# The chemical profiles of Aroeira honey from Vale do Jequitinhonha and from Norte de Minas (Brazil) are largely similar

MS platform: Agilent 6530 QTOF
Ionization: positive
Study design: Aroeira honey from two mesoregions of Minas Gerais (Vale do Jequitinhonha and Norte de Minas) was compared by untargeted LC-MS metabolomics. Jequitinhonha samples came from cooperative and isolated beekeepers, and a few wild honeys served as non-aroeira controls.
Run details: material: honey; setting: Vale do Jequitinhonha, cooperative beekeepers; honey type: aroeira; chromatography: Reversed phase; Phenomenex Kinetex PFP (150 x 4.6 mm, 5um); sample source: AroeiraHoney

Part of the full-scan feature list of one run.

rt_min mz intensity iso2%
5.21 279.159 2.6e3 -
5.21 109.944 1.8e3 -
5.22 923.012 5.0e3 -
5.22 121.029 4.2e3 -
5.22 122.096 2.7e3 -
5.22 315.158 2.4e3 -
5.22 329.170 2.2e3 -
5.24 276.192 2.1e3 -
5.24 393.297 2.1e3 -
5.24 189.066 1.5e3 -
5.24 167.034 1.5e3 -
5.25 506.187 3.8e3 -
5.25 145.050 1.2e3 -
5.25 109.101 1.1e3 -
5.25 441.298 1.1e3 -
5.25 126.949 1.1e3 -
5.25 295.161 2.2e3 -
5.25 297.240 2.0e3 -
5.25 112.955 1.7e3 -
5.26 141.000 1.1e3 -
5.27 133.927 2.5e3 -
5.28 140.958 1.8e3 -
5.29 229.155 3.3e3 -
5.29 296.113 1.9e3 -
5.29 134.942 1.1e3 -
5.30 150.091 3.6e3 -
5.31 175.086 2.7e3 -
5.31 203.082 2.1e3 -
5.31 132.044 1.7e3 -
5.33 158.060 2.6e3 -
5.33 130.065 2.2e3 -
5.33 441.801 1.3e3 -
5.34 317.197 1.3e3 -
5.34 157.075 1.3e3 -
5.34 297.239 1.2e3 -
5.35 116.930 1.5e3 -
5.36 295.158 1.8e3 -
5.36 159.066 1.1e3 -
5.36 160.076 1.2e3 -
5.36 219.049 1.1e3 -
5.37 242.944 5.0e3 -
5.37 241.154 2.2e3 -
5.38 244.942 1.7e3 -
5.38 144.102 1.6e3 -
5.40 181.097 3.0e3 -
5.41 109.944 1.9e3 -
5.42 178.097 3.9e3 -
5.42 456.207 2.2e3 -
5.42 332.170 1.5e3 -
5.42 237.087 4.0e3 -
5.42 122.097 2.1e3 -
5.42 179.073 1.3e3 -
5.42 127.072 1.3e3 -
5.42 125.023 1.2e3 -
5.42 136.990 1.1e3 -
5.43 241.155 2.1e3 -
5.43 145.050 1.3e3 -
5.43 219.075 1.1e3 -
5.43 284.147 1.1e3 -
5.44 128.049 2.2e3 -
5.44 121.029 2.0e3 -
5.44 308.111 2.0e3 -
5.44 148.039 1.4e3 -
5.44 259.071 1.4e3 -
5.45 182.996 3.0e3 -
5.45 140.955 1.5e3 -
5.45 164.985 1.1e3 -
5.47 300.145 1.6e3 -
5.47 194.116 1.4e3 -
5.47 114.968 1.1e3 -
5.47 135.044 1.3e3 -
5.47 126.949 1.1e3 -
5.48 329.084 1.5e3 -
5.48 194.083 1.5e3 -
5.48 419.317 1.2e3 -
5.49 137.964 1.3e3 -
5.49 299.116 1.1e3 -
5.49 345.137 1.1e3 -
5.50 441.802 1.2e3 -
5.50 152.983 1.1e3 -
5.52 111.044 1.2e3 -
5.52 419.313 1.1e3 -
5.52 365.105 1.3e3 -
5.52 312.147 1.3e3 -
5.53 126.950 1.2e3 -
5.54 203.081 1.5e3 -
5.55 263.106 1.5e3 -
5.56 263.101 1.8e3 -
5.56 405.126 1.5e3 -
5.56 110.035 1.2e3 -
5.57 221.092 1.7e3 -
5.58 320.124 2.9e3 -
5.58 233.157 1.3e3 -
5.58 305.152 1.2e3 -
5.59 194.118 1.7e3 -
5.59 140.959 1.7e3 -
5.59 194.089 1.3e3 -
5.60 320.120 3.1e3 -
5.60 102.127 2.5e3 -
5.60 289.090 1.5e3 -
